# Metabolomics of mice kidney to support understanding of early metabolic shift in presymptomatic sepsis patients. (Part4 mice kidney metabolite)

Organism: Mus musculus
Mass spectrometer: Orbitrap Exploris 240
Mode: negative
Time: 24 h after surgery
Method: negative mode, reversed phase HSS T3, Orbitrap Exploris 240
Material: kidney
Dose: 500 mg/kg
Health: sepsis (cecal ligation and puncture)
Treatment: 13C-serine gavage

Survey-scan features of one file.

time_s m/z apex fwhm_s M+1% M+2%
249 160.893 4.3e4 9 - -
249 348.859 1.9e5 100 - -
249 162.893 5.8e4 21 - -
250 342.997 3.0e5 7 - -
250 304.869 2.2e5 59 14 -
250 101.941 2.1e5 108 - -
250 389.003 1.6e5 7 - -
250 158.908 9.6e4 18 - -
250 213.918 8.8e4 8 - -
250 292.000 6.3e4 6 - -
250 290.929 4.8e4 7 - -
251 264.981 3.4e5 6 - -
251 143.935 1.6e5 47 - -
251 596.882 1.4e5 6 34 14
251 254.952 1.3e5 7 - -
251 166.051 1.2e5 7 - -
251 349.868 7.9e4 8 - -
251 256.948 6.9e4 6 - -
251 299.007 6.2e4 6 - -
251 292.926 5.3e4 7 - -
251 185.947 5.1e4 12 - -
251 416.167 5.0e4 4 - -
251 265.989 3.2e5 4 7 34
251 433.948 3.1e5 5 26 6
251 350.070 3.0e5 4 15 30
251 445.188 2.8e5 3 23 -
251 220.991 2.4e5 5 - -
251 358.103 2.0e5 4 16 -
251 370.162 1.1e5 4 - -
251 306.081 1.0e5 4 - -
251 404.109 9.6e4 3 15 -
251 681.971 9.2e4 5 39 -
251 103.920 8.9e4 17 - -
251 852.299 8.9e4 3 48 -
251 421.948 8.8e4 5 - -
251 255.960 8.5e4 4 - -
251 377.151 8.1e4 3 - -
251 377.089 7.3e4 5 - -
251 576.283 7.1e4 3 - -
251 89.941 7.1e4 5 - -
251 387.943 6.9e4 5 - -
251 523.032 5.6e4 4 - -
251 317.021 5.6e4 5 - -
251 87.925 5.2e4 20 - -
251 219.983 5.1e4 4 - -
251 314.114 5.1e4 3 - -
251 229.025 5.0e4 4 - -
251 248.023 4.9e4 5 - -
251 396.076 4.7e4 3 - -
252 428.086 3.2e5 5 19 -
252 321.015 2.3e5 5 11 -
252 284.026 2.2e5 5 11 -
252 273.015 1.3e5 5 - -
252 266.978 1.1e5 6 - -
252 559.181 1.0e5 3 27 -
252 287.987 9.5e4 6 - -
252 608.121 7.3e4 4 29 -
252 392.945 7.1e4 8 - -
252 373.076 7.0e4 4 - -
252 222.988 6.9e4 5 - -
252 464.063 6.7e4 5 21 36
252 319.036 5.9e4 5 - -
252 232.028 5.7e4 3 - -
252 363.107 5.7e4 5 - -
252 257.957 5.3e4 5 - -
252 130.087 5.1e4 5 - -
252 344.005 5.1e4 3 - -
253 219.081 1.0e5 4 - -
253 332.968 9.1e4 7 - -
253 403.087 6.9e4 3 - -
253 317.998 6.4e4 4 - -
253 288.995 5.6e4 3 - -
253 333.976 4.7e4 6 - -
253 102.949 3.3e5 296 - -
253 160.842 2.0e5 7 - -
253 162.839 2.0e5 7 - -
253 136.910 1.5e5 8 - -
253 336.859 1.3e5 99 - -
253 126.881 1.3e5 8 - -
253 170.871 1.1e5 8 - -
253 128.878 8.5e4 7 - -
253 172.868 7.5e4 8 - -
253 164.836 7.3e4 8 - -
253 307.969 6.6e4 5 - -
253 187.861 5.7e4 6 - -
254 203.889 5.5e4 20 - -
254 235.076 4.9e4 5 - -
254 138.907 4.9e4 8 - -
254 326.830 4.8e4 44 - -
254 339.838 4.6e4 8 - -
255 183.848 6.3e4 6 - -
255 362.042 4.4e4 3 - -
255 238.858 4.3e4 5 - -
255 217.119 3.0e5 4 9 -
255 341.146 5.0e4 4 - -
255 341.984 4.6e4 3 - -
256 233.931 1.9e5 12 - -
256 264.945 1.6e5 4 - -
256 236.930 1.3e5 18 - -
256 303.913 1.3e5 11 - -
256 248.904 1.0e5 11 - -
256 275.919 8.4e4 10 - -
256 269.925 5.4e4 3 - -
256 263.959 4.9e4 3 - -
256 220.909 4.9e4 13 - -
256 266.942 4.6e4 3 - -
257 274.973 2.6e5 3 - -
257 234.956 2.2e5 3 - -
257 279.954 1.9e5 4 - -
257 130.051 1.5e5 4 - -
257 325.959 1.0e5 3 - -
257 136.028 8.4e4 3 - -
257 380.886 7.5e4 5 11 26
257 516.925 7.2e4 3 - -
257 310.950 5.7e4 4 - -
257 397.889 4.9e4 5 - -
257 88.040 4.8e4 4 - -
257 236.956 4.4e4 3 - -
257 315.930 4.4e4 3 - -
258 117.019 2.0e5 2 9 -
258 257.914 8.4e4 12 - -
258 302.943 6.0e4 4 - -
258 470.919 5.3e4 3 - -
258 286.188 1.1e5 3 - -
258 261.942 7.7e4 3 - -
258 73.029 5.1e4 3 - -
259 229.874 1.9e5 11 - -
259 241.884 1.0e5 3 - -
259 251.913 8.3e4 3 - -
259 243.881 6.3e4 4 - -
259 359.157 4.8e4 3 - -
260 234.927 5.9e4 4 - -
260 219.845 1.9e5 7 - -
260 238.858 6.2e4 6 - -
260 265.851 4.4e4 6 - -
260 240.872 4.3e4 4 - -
261 221.842 1.1e5 7 - -
261 195.811 8.2e4 5 - -
261 257.819 7.8e4 6 - -
261 231.871 7.6e4 11 - -
261 228.846 7.3e4 4 - -
261 255.822 6.9e4 6 - -
262 163.847 1.9e5 5 - -
262 161.850 1.6e5 5 - -
262 219.863 1.6e5 5 - -
262 209.834 1.5e5 5 - -
262 123.902 1.4e5 6 - -
262 238.875 1.2e5 5 - -
262 223.902 1.1e5 11 - -
262 187.873 1.0e5 5 - -
262 197.808 9.6e4 5 - -
262 265.890 8.9e4 6 - -
262 213.873 8.6e4 5 - -
262 465.787 8.2e4 6 - -
262 123.878 8.1e4 4 - -
262 189.871 7.9e4 6 - -
262 656.715 6.8e4 3 - -
262 143.884 5.9e4 4 - -
262 165.844 5.3e4 4 - -
262 285.853 5.2e4 4 - -
262 192.981 5.2e4 4 - -
262 199.805 5.1e4 4 - -
262 352.854 5.0e4 5 - -
262 210.879 4.7e4 5 - -
262 122.894 4.6e4 6 - -
262 169.907 4.3e4 6 - -
262 116.929 2.1e5 6 - -
262 137.036 1.6e5 4 - -
262 293.885 1.4e5 5 - -
262 199.899 1.3e5 11 - -
262 144.923 1.1e5 4 - -
262 173.926 1.0e5 4 - -
262 283.856 9.5e4 4 - -
262 119.908 8.0e4 3 - -
262 85.947 7.4e4 4 - -
262 252.916 7.4e4 6 12 -
262 211.918 6.7e4 6 - -
262 242.887 6.3e4 4 - -
262 230.843 5.8e4 4 - -
262 226.900 5.7e4 11 - -
262 295.882 4.4e4 5 - -
264 262.087 1.1e5 3 - -
264 362.042 9.3e4 3 - -
264 341.984 8.6e4 3 23 69
264 352.013 8.0e4 3 - -
264 244.130 5.5e4 4 - -
264 317.044 4.9e4 3 - -
265 325.997 3.1e5 3 11 10
265 267.099 2.9e5 3 - -
265 461.065 1.8e5 3 - -
265 506.063 1.7e5 2 - -
265 305.939 1.6e5 3 - -
265 315.968 1.5e5 3 - -
265 483.928 1.4e5 3 35 -
265 187.109 1.3e5 3 - -
265 232.931 1.2e5 19 - -
265 307.937 1.0e5 2 - -
265 188.941 8.8e4 4 17 -
265 370.994 8.0e4 3 - -
265 367.000 7.8e4 3 - -
265 191.020 7.4e4 13 - -
265 229.937 6.0e4 5 - -
265 334.005 5.3e4 3 - -
265 175.942 5.2e4 5 - -
265 497.110 5.1e4 3 - -
265 317.965 4.7e4 3 - -
265 437.922 4.6e4 2 - -
265 280.999 4.5e4 3 - -
265 425.922 6.7e4 3 17 30
265 314.960 6.6e4 4 - -
265 299.919 5.0e4 10 - -
266 336.168 8.5e4 3 - -
266 302.136 7.1e4 3 - -
267 205.065 1.1e5 4 - -
267 231.099 6.4e4 4 - -
267 343.946 6.2e4 3 - -
268 132.868 3.1e5 11 - -
268 219.081 2.8e5 3 - -
268 511.793 1.1e5 7 - -
268 223.902 9.3e4 21 - -
268 343.210 8.7e4 3 - -
268 326.830 8.4e4 8 - -
268 303.913 7.9e4 11 - -
268 364.003 7.4e4 3 - -
268 267.146 7.2e4 3 - -
268 353.974 5.4e4 3 - -
269 197.902 2.7e5 36 - -
269 134.865 2.3e5 13 - -
269 155.874 1.8e5 8 - -
269 157.872 1.3e5 8 - -
269 199.899 9.7e4 36 - -
269 136.863 9.2e4 13 - -
269 172.868 9.2e4 8 - -
269 133.907 7.7e4 11 - -
269 170.833 7.0e4 8 - -
269 308.162 5.0e4 3 - -
270 163.847 1.7e5 6 - -
270 161.850 1.6e5 6 - -
270 238.875 1.2e5 7 - -
270 129.867 1.1e5 7 - -
270 293.885 9.5e4 6 - -
270 187.874 9.0e4 11 - -
270 248.904 8.6e4 11 - -
270 148.879 8.2e4 11 - -
270 153.913 8.1e4 11 - -
270 275.919 7.2e4 11 - -
270 123.878 6.7e4 6 - -
270 91.912 6.2e4 36 - -
270 656.715 5.8e4 6 30 13
270 252.916 5.6e4 6 - -
270 285.853 4.9e4 6 - -
270 158.908 4.8e4 11 - -
270 116.929 1.8e5 23 - -
270 209.834 1.2e5 7 - -
270 197.808 1.1e5 6 - -
270 195.811 9.6e4 6 - -
270 228.846 7.1e4 6 - -
270 283.856 6.8e4 6 - -
270 265.890 6.0e4 8 - -
270 165.844 5.7e4 6 - -
270 199.805 5.5e4 6 - -
270 168.836 5.1e4 8 - -
270 352.854 4.9e4 7 - -
270 230.843 4.8e4 6 - -
270 172.830 4.6e4 9 - -
271 229.902 3.1e5 3 - -
271 247.962 2.7e5 4 - -
271 103.040 1.8e5 4 - -
271 277.086 1.4e5 3 - -
271 239.931 1.3e5 3 - -
271 193.944 6.7e4 3 - -
271 250.911 6.5e4 3 - -
271 203.973 5.0e4 4 - -
271 305.921 5.0e4 3 - -
271 231.899 4.5e4 3 - -
271 119.908 4.4e4 6 - -
272 126.881 1.8e5 14 - -
272 170.871 1.7e5 8 - -
272 136.910 1.6e5 14 - -
272 128.878 1.3e5 8 - -
272 187.861 1.2e5 8 - -
272 248.887 7.4e4 8 - -
272 153.900 5.7e4 8 - -
272 138.907 4.8e4 15 - -
272 369.099 3.2e5 3 20 -
272 468.016 4.7e4 3 - -
272 469.023 4.7e4 3 - -
273 250.922 1.2e5 5 - -
274 296.956 2.7e5 3 9 15
274 313.959 2.1e5 3 - -
274 108.020 1.4e5 3 - -
274 286.928 1.1e5 3 - -
274 303.930 1.0e5 3 - -
274 276.899 8.3e4 3 - -
274 152.024 6.4e4 3 - -
274 250.951 6.2e4 3 - -
274 278.896 5.6e4 3 - -
274 364.981 5.0e4 3 - -
274 293.902 4.7e4 3 - -
274 279.954 4.6e4 3 - -
275 258.146 2.8e5 3 - -
275 248.925 1.9e5 5 - -
276 295.094 2.2e5 3 - -
276 281.114 1.5e5 3 - -
276 308.125 1.0e5 3 - -
276 356.000 7.6e4 3 - -
277 231.135 3.5e5 3 11 -
277 289.068 2.5e5 2 - -
277 403.904 1.9e5 2 - -
277 405.901 1.4e5 2 16 -
277 407.052 9.3e4 2 20 -
277 371.921 9.1e4 2 - -
277 445.943 5.3e4 2 - -
277 115.040 1.4e5 5 - -
277 359.110 8.8e4 3 - -
277 231.099 4.4e4 3 - -
278 219.081 2.6e5 3 - -
278 405.163 1.1e5 3 - -
278 364.003 4.9e4 3 - -
278 305.968 4.7e4 5 - -
278 295.939 4.7e4 5 - -
279 329.220 1.3e5 3 - -
279 285.909 4.8e4 22 - -
279 276.102 6.3e4 3 - -
280 286.888 5.9e4 3 - -
280 250.911 5.0e4 3 - -
281 358.071 5.1e4 3 - -
281 652.342 5.2e4 3 - -
282 332.146 5.6e4 3 - -
283 155.874 3.0e5 14 - -
283 229.874 2.5e5 37 - -
283 157.872 1.9e5 26 - -
283 258.182 1.2e5 3 - -
283 338.859 7.1e4 28 - -
283 275.880 5.7e4 36 - -
283 453.786 5.4e4 29 - -
284 134.865 2.8e5 28 - -
284 336.859 2.4e5 28 - -
284 180.900 2.2e5 26 - -
284 170.871 1.9e5 26 - -
284 256.955 1.3e5 33 - -
284 136.863 1.1e5 28 - -
284 159.869 6.2e4 6 - -
284 210.950 5.3e4 26 - -
284 161.045 5.1e4 8 - -
284 308.864 4.4e4 12 - -
285 126.881 2.1e5 26 - -
285 128.878 1.5e5 26 - -
285 187.861 1.4e5 26 - -
285 172.868 1.3e5 26 - -
285 189.858 8.6e4 26 - -
285 249.091 8.2e4 2 - -
285 193.877 7.5e4 13 - -
285 382.173 6.7e4 3 - -
285 201.088 5.5e4 3 - -
285 92.920 5.3e4 26 - -
285 204.981 5.0e4 3 - -
285 366.029 2.4e5 3 - -
285 357.997 2.3e5 3 - -
285 376.057 2.2e5 3 - -
285 187.109 1.5e5 3 - -
285 292.167 1.4e5 3 13 -
285 331.060 1.0e5 2 - -
285 368.025 9.1e4 2 - -
285 149.887 6.8e4 26 - -
285 333.060 5.3e4 2 - -
286 316.151 9.0e4 4 - -
286 373.173 6.3e4 3 - -
287 238.858 1.0e5 26 - -
287 265.119 4.7e4 3 - -
287 246.965 4.6e4 19 - -
287 240.855 6.8e4 26 - -
288 461.909 1.3e5 3 - -
288 301.131 1.1e5 3 - -
288 274.141 9.2e4 4 - -
288 436.969 7.9e4 3 - -
288 463.906 6.7e4 3 - -
288 471.938 4.9e4 3 - -
289 346.162 5.8e4 3 - -
290 317.099 4.6e4 3 - -
290 161.850 1.6e5 19 - -
290 123.902 1.3e5 25 - -
290 286.189 8.2e4 4 - -
290 228.846 7.7e4 7 - -
290 189.870 6.4e4 24 - -
290 119.908 5.0e4 6 - -
290 230.843 4.9e4 24 - -
291 213.873 7.1e4 24 - -
291 165.844 5.7e4 11 - -
292 309.109 2.5e5 3 - -
292 257.819 1.1e5 28 - -
292 265.890 4.9e4 11 - -
292 163.847 1.6e5 18 - -
292 197.808 1.4e5 20 - -
292 209.834 1.3e5 21 - -
292 255.822 1.1e5 28 - -
292 195.811 1.1e5 21 - -
292 277.086 1.0e5 4 - -
292 199.805 6.2e4 20 - -
292 283.856 5.9e4 11 - -
